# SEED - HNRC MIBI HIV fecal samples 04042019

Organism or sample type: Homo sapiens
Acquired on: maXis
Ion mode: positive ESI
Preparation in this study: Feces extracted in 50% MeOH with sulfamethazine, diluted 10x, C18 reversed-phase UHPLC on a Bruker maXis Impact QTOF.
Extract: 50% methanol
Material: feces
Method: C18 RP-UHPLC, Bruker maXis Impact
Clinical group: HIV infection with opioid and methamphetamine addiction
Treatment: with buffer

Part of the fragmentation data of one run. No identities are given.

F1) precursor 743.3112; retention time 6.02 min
VS above 50% of base peak	743.312
S 15-50%	573.222
M 4-15%	574.226
W below 4%	575.225	529.232	741.299	699.323	628.299	576.224	458.213

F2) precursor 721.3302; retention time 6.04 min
VS above 50% of base peak	268.151	197.077	171.097
S 15-50%	296.146	140.054	269.154
M 4-15%	426.190	198.080	297.149	250.162	172.100	270.150
W below 4%	266.136	98.007	195.061	169.081	199.074	427.193	365.173	347.163	141.058	173.094

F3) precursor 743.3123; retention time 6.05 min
VS above 50% of base peak	743.312
S 15-50%	573.223
M 4-15%	574.225	741.294	575.224
W below 4%	529.233	458.215	311.135	576.223	727.410	193.080	628.302	699.322

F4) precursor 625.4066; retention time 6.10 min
VS above 50% of base peak	625.406	622.043
M 4-15%	623.046	540.019
W below 4%	478.000	558.031	393.980	455.996	476.006	541.022	415.982

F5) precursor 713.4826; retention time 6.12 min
VS above 50% of base peak	713.482
W below 4%	133.093

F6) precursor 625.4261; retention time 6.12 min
VS above 50% of base peak	625.426
S 15-50%	622.062
M 4-15%	623.065	540.035
W below 4%	478.015	558.046	393.993	541.035	415.994	456.013	476.018

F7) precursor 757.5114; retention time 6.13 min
VS above 50% of base peak	757.511
W below 4%	133.093

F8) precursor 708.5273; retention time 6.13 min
VS above 50% of base peak	133.093
S 15-50%	177.121	89.064	175.105
M 4-15%	221.150	131.077	87.049	708.524	566.365	219.134	259.219	134.096	265.178	691.500	309.208	566.867
W below 4%	209.128	147.087	233.203	149.104	303.249	178.125

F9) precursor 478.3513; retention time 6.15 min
VS above 50% of base peak	133.098	147.094	89.068
S 15-50%	191.124	177.128	475.317	437.276	393.246	475.819	173.112	305.186	349.215	451.273
M 4-15%	102.077	87.052	259.229	124.092	261.156	148.097	80.062	407.241	121.076

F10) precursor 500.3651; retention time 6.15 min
VS above 50% of base peak	133.098	89.068	147.093
S 15-50%	177.128	191.124	497.332	437.276	481.306	497.834	393.246	349.215	495.302	173.111	124.092	102.077
M 4-15%	305.185	87.052	259.229	451.271	80.062	148.097	144.090

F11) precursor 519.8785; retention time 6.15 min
VS above 50% of base peak	133.098	89.068
S 15-50%	147.094	177.128	481.306	437.276	191.124	393.246	349.216
M 4-15%	102.077	124.092	495.303	87.052	173.112	259.229	144.090	221.159	305.186	166.105	482.310	155.113	80.062

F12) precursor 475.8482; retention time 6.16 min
VS above 50% of base peak	133.098	89.068	147.094	191.124
S 15-50%	177.128	437.276	393.247	173.111	349.216	102.076	305.186	259.230
M 4-15%	87.052	124.092	451.272	235.154	121.075	149.109	233.091	152.133	80.062	261.156

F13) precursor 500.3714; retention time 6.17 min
VS above 50% of base peak	133.098	89.068	147.094
S 15-50%	177.128	481.307	437.277	191.125	497.334	393.246	497.836	349.216	495.304	102.077	124.092	173.112
M 4-15%	305.186	259.229	144.090	451.273	87.052	80.062	73.035

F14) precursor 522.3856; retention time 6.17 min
VS above 50% of base peak	133.098	89.068
S 15-50%	481.307	177.129	147.094	437.277	519.348	393.247	349.216	102.077	519.851	495.303	191.124	144.090
M 4-15%	124.092	305.186	87.052	166.106	451.274	173.112	259.229	482.312

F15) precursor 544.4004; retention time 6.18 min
VS above 50% of base peak	133.098	89.068
S 15-50%	177.129	525.338	481.307	147.094	437.277	144.090	393.247	541.363	539.333	541.865	166.105	349.216	495.303	102.077
M 4-15%	124.092	221.159	191.125	87.052	259.230	305.186

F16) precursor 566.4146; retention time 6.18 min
VS above 50% of base peak	133.098	89.068
S 15-50%	177.128	525.337	481.307	144.090	393.246	563.379	437.277	166.106	147.094	563.881	539.334
M 4-15%	349.215	102.077	124.092	495.304	188.120	526.341	221.158	87.052	259.230

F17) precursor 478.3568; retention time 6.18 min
VS above 50% of base peak	133.099	89.068	147.094	437.277
S 15-50%	393.247	177.128	349.216	475.317	305.185	475.821	451.272	191.125	173.113	102.077	261.154	87.051
M 4-15%	421.262	438.282	144.090	259.229	407.240	233.092

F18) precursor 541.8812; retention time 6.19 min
VS above 50% of base peak	133.095	89.065
S 15-50%	177.124	481.295	525.325	437.265	144.087	147.090	539.320	393.235	349.208	495.291	166.101
M 4-15%	221.153	102.074	191.119	87.049	124.089	305.179	482.299	259.223	173.108

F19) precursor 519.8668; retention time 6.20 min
VS above 50% of base peak	133.095	89.066	177.124
S 15-50%	481.295	437.267	393.236	147.090	144.086	495.291	349.206	305.179	191.119	166.101	221.154
M 4-15%	451.263	87.050	102.075	517.335	124.089	199.108	482.300	259.224

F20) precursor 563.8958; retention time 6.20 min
VS above 50% of base peak	294.224
S 15-50%	133.095	89.065	177.124	525.324	295.227
M 4-15%	481.294	144.086	437.266	166.101	147.090	539.319	393.238	221.153	124.089	349.208	259.222	102.074	495.293	191.118
W below 4%	188.115	173.108

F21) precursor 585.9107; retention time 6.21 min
VS above 50% of base peak	133.095	316.208	89.066	177.124
S 15-50%	525.324	569.354	481.296	144.086	166.101	437.264	147.091	583.348	221.153	393.238
M 4-15%	188.116	349.207	539.320	495.289	317.211	102.074	526.329	570.356

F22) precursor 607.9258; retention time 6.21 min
VS above 50% of base peak	133.095	89.065
S 15-50%	177.124	569.353	525.325	166.101	144.087	481.295	437.265	221.153	147.090	188.115	316.207
M 4-15%	393.237	259.223	210.131	539.317	102.074	570.357	583.349	191.119	155.108

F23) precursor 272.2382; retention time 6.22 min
VS above 50% of base peak	90.060
S 15-50%	95.091
M 4-15%	109.107	81.075	71.090	85.106
W below 4%	183.186	67.058	83.090	91.063	123.123

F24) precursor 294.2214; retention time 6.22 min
VS above 50% of base peak	294.222
S 15-50%	112.043
M 4-15%	267.199	266.196	284.205	242.166	285.212	223.151
W below 4%	224.150	270.188	217.062	254.231

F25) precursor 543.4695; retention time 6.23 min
VS above 50% of base peak	272.238	90.060
S 15-50%	273.242
M 4-15%	183.185
W below 4%	109.107	91.063	95.091	254.226	184.189

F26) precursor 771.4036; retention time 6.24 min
VS above 50% of base peak	771.403
W below 4%	671.466	133.094	277.233	670.461	669.458	233.204	177.122	89.065	691.502	165.100	672.469	121.071	278.237

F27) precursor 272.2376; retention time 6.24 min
VS above 50% of base peak	90.060
S 15-50%	95.091
M 4-15%	109.107	81.074	71.089	85.106
W below 4%	67.058	91.063	123.123	83.091

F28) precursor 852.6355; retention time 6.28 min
VS above 50% of base peak	581.409	316.200	757.504
S 15-50%	582.412	758.506	311.140	310.183	328.194
M 4-15%	752.547	399.235	537.418	753.552	583.416	759.510
W below 4%	493.426	329.198	311.186	133.091	312.143	599.421	272.233	254.224

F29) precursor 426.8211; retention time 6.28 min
VS above 50% of base peak	310.182	266.191	284.202	328.194
S 15-50%	90.059	302.214	311.186	223.147	285.205	267.196
M 4-15%	329.199	241.157	399.232	259.171	346.204	272.234	243.173	303.219	183.182	225.160	95.089
W below 4%	254.223

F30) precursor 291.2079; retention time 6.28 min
VS above 50% of base peak	266.190	284.202
S 15-50%	223.146	112.042	241.158
M 4-15%	259.170	243.174	267.196	90.057	217.059	142.993	264.174	254.221	285.203	225.166	128.007	146.018	95.090	72.963	166.063	243.140	109.105

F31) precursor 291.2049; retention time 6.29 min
VS above 50% of base peak	266.187	284.198
S 15-50%	223.145	241.156	128.005	259.163	243.169	112.039
M 4-15%	282.184	264.174	285.203	267.191	72.961	264.137	146.018	225.156	81.998	254.219	142.991	109.994	221.127	95.088

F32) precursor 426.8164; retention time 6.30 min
VS above 50% of base peak	266.187	310.179	284.199	328.190
S 15-50%	302.211	90.058	311.182	267.191	223.144	241.156
M 4-15%	272.232	329.192	346.201	399.231	259.166	225.160	285.201	243.172	282.182	303.216	264.171	312.185

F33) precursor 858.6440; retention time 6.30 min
VS above 50% of base peak	316.196
S 15-50%	317.199
M 4-15%	758.500

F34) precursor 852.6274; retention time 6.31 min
VS above 50% of base peak	316.196	581.402	757.495
S 15-50%	311.137	582.407	758.498
M 4-15%	310.180	328.190	752.540	399.231	583.410	537.411	759.501	312.139	753.541
W below 4%	493.423	311.184	294.212	329.195	133.090	511.431	254.219

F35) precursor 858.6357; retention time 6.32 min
VS above 50% of base peak	316.193
S 15-50%	317.197
M 4-15%	758.494
W below 4%	757.486

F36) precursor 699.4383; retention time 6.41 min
VS above 50% of base peak	699.438
W below 4%	133.086

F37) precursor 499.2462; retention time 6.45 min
VS above 50% of base peak	380.207	338.160
S 15-50%	406.187	381.210	320.149
M 4-15%	339.163	407.190	238.106	306.134	346.128	499.245	321.153
W below 4%	337.153	382.213	280.154	276.122	364.140	292.154	237.097	362.196	120.046

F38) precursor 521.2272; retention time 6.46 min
VS above 50% of base peak	521.228
M 4-15%	428.171
W below 4%	263.202	219.178	384.182	133.087	121.065	429.169	89.061	386.116	339.294	123.044	402.184	385.185	149.098	349.192	165.092	403.239	134.090	328.122	177.115	163.113

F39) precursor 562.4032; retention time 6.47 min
VS above 50% of base peak	219.177	133.087	263.205
S 15-50%	121.065	89.060	522.305	165.093	177.112	462.200	149.098
M 4-15%	501.274

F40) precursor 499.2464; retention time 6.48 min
VS above 50% of base peak	380.207	338.160
S 15-50%	406.187	381.211	320.149	339.164	238.106
M 4-15%	407.190	306.134	346.128	321.153	499.247
W below 4%	276.122	337.152	280.153	364.140	382.212	239.109	237.097	292.154	408.193	120.045

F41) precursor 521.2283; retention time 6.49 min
VS above 50% of base peak	521.227
M 4-15%	428.169
W below 4%	263.206	339.296	384.175	165.094	121.064	386.121	89.063	133.083	429.158	385.180	155.012

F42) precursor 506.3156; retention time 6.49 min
VS above 50% of base peak	506.315
M 4-15%	156.014	456.271	491.299	311.124	165.093	503.289
W below 4%	142.941	133.089	503.407

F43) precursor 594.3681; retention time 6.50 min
VS above 50% of base peak	594.369
M 4-15%	311.135	591.354	133.088	591.011	162.114
W below 4%	142.940	579.357	349.189	591.689	592.027	251.164	233.193

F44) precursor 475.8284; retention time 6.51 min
VS above 50% of base peak	121.071	233.203	89.064	133.093	407.227	165.100
S 15-50%	277.227	147.088	451.257	144.084	149.103	271.166	166.098	177.122	408.231	363.195	199.106	419.242	331.190	93.076	87.049

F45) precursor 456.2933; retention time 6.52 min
VS above 50% of base peak	456.292
M 4-15%	121.070	453.286	453.786	133.092	89.064	233.202	177.122	451.255	407.225
W below 4%	277.230	165.099	147.088	243.133	287.161	363.197	234.208	419.246	331.191	454.287	149.105	277.112

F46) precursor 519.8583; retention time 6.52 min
VS above 50% of base peak	133.092	121.071	233.202	89.064	177.121
S 15-50%	277.231	407.226	451.253	165.099	147.087	495.282	144.084	363.198	149.103
M 4-15%	166.099	102.073	124.087	234.205	221.149	278.235	131.077	408.230

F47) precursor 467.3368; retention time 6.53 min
VS above 50% of base peak	121.076	133.099	233.213
S 15-50%	89.068	407.244	451.274	165.107	147.094	277.243	177.129	363.214
M 4-15%	93.079	149.110	122.080	234.216	102.077	408.247	87.052	452.278	124.092	91.063	135.093

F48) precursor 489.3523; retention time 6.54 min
VS above 50% of base peak	121.076	133.098	233.213	89.068
S 15-50%	407.243	147.094	165.107	451.275	277.243	177.129	102.077
M 4-15%	363.214	124.093	149.110	93.079	122.080	234.216	87.052	135.094	408.247	452.278	163.128

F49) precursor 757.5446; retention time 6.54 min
VS above 50% of base peak	757.545
W below 4%	754.594	133.099

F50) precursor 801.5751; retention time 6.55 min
VS above 50% of base peak	801.575
W below 4%	133.099	798.626	277.244	278.246

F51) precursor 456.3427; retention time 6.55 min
VS above 50% of base peak	121.076
S 15-50%	133.099	89.068	233.213	165.107	147.095
M 4-15%	93.078	177.130	122.080	102.077	124.092	277.244	73.035	103.064	91.063	80.062	234.216	149.110	119.097	87.052	453.305
W below 4%	135.093

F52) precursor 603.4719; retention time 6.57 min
VS above 50% of base peak	233.214	277.245	133.099
S 15-50%	89.069	121.077	165.108	147.095	177.130	278.248	234.217
M 4-15%	209.138	149.111	259.232	321.275	163.128	191.126	134.103	87.053	135.094	491.335	221.160	166.111

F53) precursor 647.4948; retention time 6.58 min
VS above 50% of base peak	233.211	277.241	133.097
S 15-50%	89.067	121.075	165.105	177.128	147.093	278.245	234.214
M 4-15%	149.109	209.136	259.229	321.271	87.052	191.123	163.126	134.101	131.082	175.112	221.158	135.093

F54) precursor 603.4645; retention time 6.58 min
VS above 50% of base peak	233.211	277.241	133.097
S 15-50%	89.067	121.075	165.105	147.093	177.128	278.245	234.214
M 4-15%	149.109	209.136	259.229	163.126	321.271	191.123	87.052	134.101	166.109	135.093
W below 4%	131.082	491.329

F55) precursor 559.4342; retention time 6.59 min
VS above 50% of base peak	233.211	277.241	133.097
S 15-50%	121.075	89.067	165.105	147.093	234.214	177.129	278.244
M 4-15%	209.135	149.109	163.126	135.092	259.229	166.109	321.271	447.299	134.101	122.079	191.123
W below 4%	87.052

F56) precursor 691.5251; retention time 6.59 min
VS above 50% of base peak	277.241	233.211	133.097
S 15-50%	89.067	177.128	165.105	121.075	147.093	278.245	234.214
M 4-15%	149.109	259.229	321.271	209.136	87.052	131.082	191.124	175.112	221.158	134.101	163.126	275.262

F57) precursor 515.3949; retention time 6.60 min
VS above 50% of base peak	233.207	121.073	277.236
S 15-50%	133.095	165.103	89.066	147.091	234.210
M 4-15%	278.240	177.126	209.132	149.107	163.123	403.261	135.090	122.077	166.106	93.076
W below 4%	119.058	119.094	159.128	148.094

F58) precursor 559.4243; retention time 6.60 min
VS above 50% of base peak	233.207	277.236	133.095
S 15-50%	121.073	89.066	165.103	147.091	234.210	177.126	278.240
M 4-15%	149.106	209.132	163.123	447.291	259.224	135.090	166.106	122.077	134.099	321.266
W below 4%	191.120	87.050

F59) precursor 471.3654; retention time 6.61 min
VS above 50% of base peak	233.207	121.073	165.103	277.236
S 15-50%	89.066	133.095	147.091	234.210
M 4-15%	209.132	359.232	278.239	149.106	177.128	122.076	93.076	166.106	135.090	163.123	119.093	119.057	159.128	150.078

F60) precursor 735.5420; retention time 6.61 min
VS above 50% of base peak	277.236	133.095	233.207
S 15-50%	89.066	177.125	165.103	121.073	147.091	278.240
M 4-15%	234.210	259.224	321.266	149.106	131.079	175.109	87.050	209.132	221.154	191.120	134.099	735.542	303.254

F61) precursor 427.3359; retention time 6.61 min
VS above 50% of base peak	121.073	233.207
S 15-50%	165.103	89.066	133.095	147.091	277.236
M 4-15%	315.202	234.210	209.132	93.076	122.076	149.106	278.240	177.136	166.106	119.093	119.057	135.090
W below 4%	91.061	150.078	163.123

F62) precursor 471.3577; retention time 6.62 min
VS above 50% of base peak	121.071	233.203	165.100	277.231
S 15-50%	89.065	133.093	147.088	234.206
M 4-15%	209.129	278.234	359.226	149.104	177.124	122.075	93.075	163.120	135.088	166.104	119.092	150.076	119.055	159.125

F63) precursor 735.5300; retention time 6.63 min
VS above 50% of base peak	277.232	133.093	233.203
S 15-50%	89.064	177.122	165.100	147.088	121.071	278.235
M 4-15%	234.206	259.220	321.260	149.104	131.077	87.049	175.106	209.128	221.150	191.117	134.096	735.529	193.132
